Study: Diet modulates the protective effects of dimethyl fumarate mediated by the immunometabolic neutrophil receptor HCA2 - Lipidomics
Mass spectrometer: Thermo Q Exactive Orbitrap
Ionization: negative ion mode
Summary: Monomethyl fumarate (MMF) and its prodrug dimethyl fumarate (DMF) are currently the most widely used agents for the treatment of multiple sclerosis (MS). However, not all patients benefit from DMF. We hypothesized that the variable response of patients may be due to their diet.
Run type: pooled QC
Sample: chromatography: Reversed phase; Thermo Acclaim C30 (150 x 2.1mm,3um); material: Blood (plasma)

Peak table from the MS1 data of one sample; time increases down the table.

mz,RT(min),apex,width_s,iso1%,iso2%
561.3240,5.68,4.5e4,9,-,-
741.3823,5.68,3.9e4,9,-,-
493.3364,5.70,3.3e5,9,34,4
762.5358,5.70,2.3e5,9,58,13
963.4545,5.70,7.1e4,11,45,-
809.3701,5.70,5.9e4,9,53,-
877.3576,5.70,4.9e4,11,-,-
1099.4300,5.70,3.9e4,11,-,-
830.5234,5.70,3.7e4,9,-,-
631.4828,5.72,3.5e5,11,43,11
821.4984,5.72,1.6e5,9,43,-
998.4433,5.72,7.1e4,11,46,-
1031.4421,5.72,6.3e4,9,48,-
1280.4194,5.72,5.4e4,8,-,-
1158.4619,5.72,5.3e4,8,-,-
828.4822,5.72,4.9e4,9,-,-
461.3067,5.72,4.4e4,16,-,-
738.8903,5.72,4.2e4,157,-,-
1093.4477,5.72,3.5e4,6,-,-
872.4952,5.76,3.8e5,9,52,15
940.4833,5.76,3.5e5,9,58,19
1008.4701,5.76,2.9e5,9,54,21
1076.4569,5.76,1.8e5,9,53,17
1144.4457,5.76,1.2e5,9,59,-
759.4914,5.76,9.2e4,11,43,-
1212.4320,5.76,9.1e4,9,63,-
794.4795,5.76,8.7e4,10,65,48
724.8743,5.76,8.4e4,158,-,-
930.4555,5.76,6.7e4,10,53,-
895.4677,5.76,6.3e4,11,55,-
827.4796,5.76,5.8e4,11,-,-
1134.4174,5.76,4.5e4,10,-,-
1103.5044,5.76,4.1e4,6,-,-
1125.4858,5.76,4.0e4,6,-,-
1090.4739,5.76,4.0e4,8,-,-
887.8963,5.76,3.9e4,14,-,-
537.9011,5.76,3.9e4,17,-,-
466.9391,5.76,3.8e4,20,-,-
694.4680,5.78,2.7e5,11,48,13
520.9115,5.78,2.2e5,57,10,-
803.5329,5.78,1.4e5,8,-,-
293.1761,5.78,9.6e4,14,-,-
862.4686,5.78,6.2e4,10,-,-
1066.4297,5.78,5.5e4,11,67,-
871.5201,5.78,4.7e4,6,-,-
830.4436,5.78,4.2e4,9,-,-
1022.4862,5.78,4.2e4,8,-,-
898.4306,5.78,3.8e4,9,-,-
725.9219,5.78,3.6e4,17,-,-
793.9093,5.78,3.5e4,20,-,-
589.9463,5.78,3.1e4,15,-,-
588.8994,5.80,2.2e5,59,13,-
656.8875,5.80,1.5e5,56,16,-
602.9154,5.80,1.1e5,54,14,-
634.4469,5.80,1.0e5,12,42,-
534.9273,5.80,8.8e4,48,-,-
351.2520,5.80,8.4e4,9,-,-
793.4823,5.80,8.0e4,6,-,-
683.9337,5.80,7.9e4,21,-,-
368.2421,5.80,7.7e4,14,-,-
578.8702,5.80,7.7e4,23,-,-
283.2644,5.80,7.3e4,9,-,-
378.1535,5.80,7.3e4,10,26,-
510.8826,5.80,5.6e4,56,-,-
646.8586,5.80,5.4e4,56,-,-
725.4947,5.80,5.3e4,6,-,-
1065.4321,5.80,4.6e4,8,-,-
759.1780,5.80,4.2e4,7,-,-
895.1537,5.80,4.1e4,11,-,-
589.5186,5.80,4.1e4,7,-,-
819.9091,5.80,3.9e4,18,-,-
413.2225,5.80,3.7e4,11,-,-
1235.7095,5.80,3.3e4,6,-,-
762.4556,5.80,3.3e4,9,-,-
565.1268,5.80,3.3e4,21,-,-
1342.7503,5.83,2.1e5,9,72,30
670.9033,5.83,7.4e4,57,-,-
383.1898,5.83,6.4e4,9,24,-
590.4205,5.83,5.4e4,13,41,-
691.1907,5.83,4.5e4,9,-,-
827.1661,5.83,4.4e4,9,-,-
1411.7441,5.83,3.9e4,8,-,-
487.2272,5.83,3.8e4,9,-,-
861.4697,5.83,3.7e4,7,-,-
564.9366,5.83,3.7e4,51,-,-
582.8822,5.83,3.3e4,66,-,-
717.5210,5.86,1.2e5,11,41,-
657.4999,5.86,6.9e4,12,42,-
650.4415,5.86,5.8e4,13,-,-
677.4359,5.86,3.8e4,6,49,-
714.8458,5.90,4.2e4,126,-,-
624.4268,5.93,1.4e5,11,37,9
564.4052,5.93,1.2e5,11,34,-
971.6289,5.93,6.1e4,9,56,-
720.4850,5.96,4.0e4,16,45,-
483.7979,6.03,1.8e5,7,-,-
498.7854,6.03,1.7e5,9,-,-
469.7822,6.03,1.7e5,7,-,-
352.8542,6.03,1.1e5,7,-,-
465.7877,6.03,8.6e4,7,-,-
